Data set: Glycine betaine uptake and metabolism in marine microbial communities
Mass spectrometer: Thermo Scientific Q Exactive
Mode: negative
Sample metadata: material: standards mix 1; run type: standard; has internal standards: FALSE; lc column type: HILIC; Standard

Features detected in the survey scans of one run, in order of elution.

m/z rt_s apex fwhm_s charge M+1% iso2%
134.035 416 5.6e5 5 - - -
138.066 416 5.5e5 6 - - -
107.024 416 5.3e5 5 - - -
110.035 416 5.1e5 6 - - -
124.051 416 4.5e5 5 - - -
150.066 416 4.2e5 4 - - -
157.051 416 3.5e5 5 - - -
162.067 416 3.5e5 7 - - -
96.056 416 2.9e5 5 - - -
95.024 416 2.9e5 10 - - -
99.019 416 2.7e5 6 - - -
114.019 416 2.6e5 15 - - -
125.035 416 2.4e5 4 - - -
162.078 416 2.2e5 7 - - -
60.974 416 1.5e5 22 - - -
96.911 416 1.4e5 6 - - -
60.870 417 6.4e5 12 - - -
184.822 418 5.3e5 50 - - -
377.974 418 1.4e5 8 - - -
60.957 419 3.3e5 50 - - -
169.849 419 2.5e5 42 - - -
157.012 419 1.0e5 7 - - -
86.024 419 3.2e5 20 - - -
92.024 420 5.7e5 4 - - -
137.940 420 1.3e5 24 - - -
114.935 421 5.1e5 26 - - -
216.124 421 1.6e5 26 - - -
73.028 422 7.1e5 27 - - -
139.016 422 1.4e5 25 - - -
84.008 423 2.6e5 52 - - -
216.898 423 1.2e5 27 - - -
356.876 424 1.6e5 16 - - -
278.124 424 1.3e5 10 - - -
172.133 424 7.3e4 5 - - -
61.004 425 2.4e5 16 - - -
102.055 425 1.7e5 40 - - -
178.847 426 1.2e5 14 - - -
60.974 427 1.6e5 25 - - -
301.889 427 1.6e5 17 - - -
80.011 427 1.4e5 9 - - -
115.039 427 1.2e5 15 - - -
112.984 429 1.3e5 28 - - -
91.029 429 4.7e5 4 - - -
227.970 430 3.9e5 14 - - -
89.023 430 1.5e5 30 - - -
220.767 430 1.4e5 27 - - -
87.008 430 1.2e5 26 - - -
308.676 431 2.3e5 24 - - -
227.881 432 1.9e5 15 - - -
225.972 433 4.6e5 15 - - -
150.016 433 1.2e5 8 - - -
239.140 433 1.1e5 7 - - -
239.113 433 7.8e4 5 - - -
61.002 436 6.2e5 14 - - -
252.884 436 1.5e5 11 - - -
306.678 437 4.9e5 38 - - -
302.683 437 4.7e5 61 - - -
304.680 438 6.4e5 62 - - -
65.013 438 5.9e5 4 - - -
92.024 438 5.0e5 6 - - -
95.024 438 2.5e5 8 - - -
162.066 438 1.6e5 7 - - -
107.024 438 1.4e5 14 - - -
96.056 438 1.4e5 20 - - -
233.913 439 2.0e5 22 - - -
99.019 439 1.8e5 21 - - -
214.077 440 9.3e4 8 - - -
204.087 441 1.2e5 12 - - -
141.000 442 1.0e5 14 - - -
254.882 442 9.8e4 13 - - -
96.976 443 1.6e5 66 - - -
138.019 443 1.1e5 15 - - -
130.040 444 3.4e5 7 - - -
171.067 444 3.4e5 5 - - -
118.040 444 2.8e5 4 - - -
189.077 444 1.8e5 8 - - -
311.169 444 1.1e5 15 - - -
109.040 445 8.1e5 5 - - -
91.029 445 6.2e5 5 - - -
120.056 445 4.5e5 5 - - -
145.051 445 4.3e5 4 - - -
121.051 445 3.3e5 5 - - -
186.078 445 3.3e5 5 - - -
133.051 445 3.2e5 7 - - -
159.067 445 2.3e5 4 - - -
175.062 445 1.9e5 12 - - -
146.072 445 1.1e5 10 - - -
82.040 446 6.4e5 5 - - -
114.935 446 4.0e5 7 - - -
96.959 446 1.5e5 14 - - -
90.970 446 1.2e5 9 - - -
87.019 446 1.1e5 16 - - -
150.016 446 1.1e5 13 - - -
72.008 447 1.1e5 14 - - -
235.911 448 3.7e5 16 - - -
80.011 448 1.4e5 26 - - -
131.090 449 2.1e5 18 - - -
88.003 449 1.3e5 11 - - -
61.027 449 2.9e5 6 - - -
60.978 449 2.0e5 24 - - -
